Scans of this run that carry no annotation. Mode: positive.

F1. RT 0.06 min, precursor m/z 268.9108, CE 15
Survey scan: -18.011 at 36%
strong (>30%): 151.9165 166.9310 169.1128 179.9171 184.9812 192.8729 209.9414 210.8797 213.8514
medium (5-30%): 105.0546 134.9000 166.9353 167.9230 188.9904 189.8635 210.9026 214.2080 256.0667

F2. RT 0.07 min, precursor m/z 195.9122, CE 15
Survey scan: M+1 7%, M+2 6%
strong (>30%): 120.9556 138.9510 153.9113 158.0112 165.8929 181.9507 189.9289

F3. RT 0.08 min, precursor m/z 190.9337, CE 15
strong (>30%): 107.0495 132.9035 135.0463 150.9155 155.1180
medium (5-30%): 135.0422 138.0681 143.0768 171.1829

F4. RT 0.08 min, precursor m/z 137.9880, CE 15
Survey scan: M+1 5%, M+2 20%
strong (>30%): 138.0528

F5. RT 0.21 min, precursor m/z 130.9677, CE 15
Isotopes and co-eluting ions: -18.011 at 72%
strong (>30%): 100.8907 115.9653

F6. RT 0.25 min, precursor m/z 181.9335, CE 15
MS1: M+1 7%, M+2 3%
strong (>30%): 102.0358 124.0541 128.8664 138.1777 139.8556

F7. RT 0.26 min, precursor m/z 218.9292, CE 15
strong (>30%): 133.9113 143.0584 143.0768 197.8437
medium (5-30%): 116.9747 118.9175 134.9097 150.9370 151.9199 203.1416 203.9461 211.1213

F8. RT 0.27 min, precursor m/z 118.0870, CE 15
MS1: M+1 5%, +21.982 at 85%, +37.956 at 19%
strong (>30%): 104.1470 118.0884

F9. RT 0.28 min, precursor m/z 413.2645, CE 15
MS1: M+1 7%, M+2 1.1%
strong (>30%): 164.9210 190.9243 219.2060 232.8337 249.8273 249.8380 267.8377 267.8484 275.7553 279.8314 309.8348 313.8251 326.8070 344.8189 356.2842 402.1574
medium (5-30%): 314.8096 315.2741

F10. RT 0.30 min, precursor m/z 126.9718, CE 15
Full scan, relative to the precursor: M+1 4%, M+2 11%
strong (>30%): 107.5861 114.6081 120.7343
medium (5-30%): 102.3214 109.4347

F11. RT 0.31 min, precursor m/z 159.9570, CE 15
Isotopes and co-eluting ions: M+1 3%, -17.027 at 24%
strong (>30%): 118.0445 144.6923

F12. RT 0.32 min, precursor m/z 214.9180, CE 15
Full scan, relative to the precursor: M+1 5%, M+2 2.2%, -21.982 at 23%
strong (>30%): 115.0554 116.9334 118.9196 131.0592 132.9041 133.9114 136.9226 136.9276 149.9115 150.9035 156.8909 164.9259

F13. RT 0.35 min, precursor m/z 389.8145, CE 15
strong (>30%): 121.0301 142.9278 160.9949 205.8640 224.8333 228.9021 246.7966 250.8370 252.9147 258.9388 261.8766 264.8044 286.7883 287.8191 298.8157 301.0529 302.7845 335.8482

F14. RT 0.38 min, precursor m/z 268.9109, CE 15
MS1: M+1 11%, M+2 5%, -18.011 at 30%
strong (>30%): 132.9019 149.9070 150.9141 166.9319 173.9985 192.8727 198.9306 210.8777 212.8875 222.8321 245.9391
medium (5-30%): 113.9618 120.0822 132.9313 151.9544 155.8592 167.0153 167.8749

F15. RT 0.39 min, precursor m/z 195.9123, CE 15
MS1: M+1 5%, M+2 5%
strong (>30%): 107.0517 120.9513 138.9642 156.9641 156.9745 183.1060 190.9792

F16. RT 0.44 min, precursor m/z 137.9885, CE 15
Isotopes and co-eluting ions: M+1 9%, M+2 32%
strong (>30%): 108.8752 113.6423 134.8769

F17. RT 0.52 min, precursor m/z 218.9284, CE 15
strong (>30%): 118.9209 136.9301 137.8958 149.9328 154.0770 154.8973 154.9277 176.9624 196.0495 204.9392
medium (5-30%): 100.0318 109.1238 113.9503 143.0770 146.9559 155.0321 177.8357 205.9485

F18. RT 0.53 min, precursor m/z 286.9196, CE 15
strong (>30%): 110.9611 124.9416 140.9183 146.9807 155.9245 156.9105 156.9662 165.9484 178.9560 185.9618 186.9615 189.9286 194.9452 200.8955 204.9146 230.9121 247.9340 281.8436

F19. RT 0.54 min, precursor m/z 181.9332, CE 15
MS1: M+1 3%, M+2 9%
strong (>30%): 102.9692 106.0501 115.9598 124.9415 126.0776 134.9324 134.9707 137.9731 143.9795 158.0604 159.9426 163.0288
medium (5-30%): 105.9635

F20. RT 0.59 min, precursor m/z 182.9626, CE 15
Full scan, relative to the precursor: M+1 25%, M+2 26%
strong (>30%): 100.9739 112.9257 126.9726 127.9732 140.0770 142.9537 160.9597 162.0154

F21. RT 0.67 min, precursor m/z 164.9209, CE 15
strong (>30%): 109.0777

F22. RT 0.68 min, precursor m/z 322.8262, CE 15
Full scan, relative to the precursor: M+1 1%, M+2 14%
strong (>30%): 140.0683 142.9490 164.9306 180.9021 186.9089 202.8868
medium (5-30%): 112.0172 118.9419 132.9864 136.9327 182.9107 191.0780 196.8826 207.0134 243.0718 246.9853 252.0043 260.0825

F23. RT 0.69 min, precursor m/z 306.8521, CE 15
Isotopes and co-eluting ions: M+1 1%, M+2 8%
strong (>30%): 114.8930 136.0475 136.0514 137.0504 144.0521 152.0148 156.0775 164.9361 171.0059 191.0438 191.0774 199.0699 204.8788 231.9789 288.8567 290.0760 292.0353
medium (5-30%): 138.0898

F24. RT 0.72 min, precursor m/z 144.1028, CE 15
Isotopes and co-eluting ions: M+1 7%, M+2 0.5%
strong (>30%): 144.1026
weak (<5%): 102.0552

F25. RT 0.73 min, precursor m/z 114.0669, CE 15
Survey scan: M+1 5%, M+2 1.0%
strong (>30%): 114.0681

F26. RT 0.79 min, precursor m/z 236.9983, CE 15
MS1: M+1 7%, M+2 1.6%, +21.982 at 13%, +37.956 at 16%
strong (>30%): 103.0156 107.0720 109.0607 118.0646 126.0216 132.9848 143.9483 150.1043 156.9908 163.0608 164.0709 176.0713 190.0734 190.0824 191.0267 206.0645 208.0837 227.2141

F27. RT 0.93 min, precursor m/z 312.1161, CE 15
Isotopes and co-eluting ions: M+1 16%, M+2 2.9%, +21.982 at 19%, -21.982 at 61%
strong (>30%): 197.0886 213.0486 267.0966
medium (5-30%): 106.0740 121.0648 125.9798 141.9673 146.9688 150.0679 153.0552 167.0463 168.0293 196.0258 199.0662 206.9849 295.0871 295.0936 312.1177

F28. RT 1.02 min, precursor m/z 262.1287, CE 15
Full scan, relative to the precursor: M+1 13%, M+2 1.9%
strong (>30%): 115.0734 124.9892 136.0763 144.0671 144.1011 170.0223 182.9787 199.0583 262.1293
medium (5-30%): 123.0452 133.9914 136.0726 148.0389 158.0877 174.1004 191.0522 205.9742 216.0304

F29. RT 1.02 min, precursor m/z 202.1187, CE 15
strong (>30%): 100.0760 102.9447 103.0554 107.0444 109.0287 110.0711 116.0711 120.0788 125.0078 127.8653 130.0654 132.0474 134.0783 149.1099 150.9679 156.0759 158.1287 183.0704

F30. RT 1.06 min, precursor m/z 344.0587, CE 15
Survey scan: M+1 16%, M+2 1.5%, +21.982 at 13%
strong (>30%): 136.9317 215.0189 283.7081 344.0600
medium (5-30%): 128.9778 130.0867 135.0443 148.0762 169.0584 174.0148 191.0813 197.0027 197.0382 229.1198 248.9048 270.1532 279.8003 284.9749

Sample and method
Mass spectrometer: Waters SYNAPT G2-S
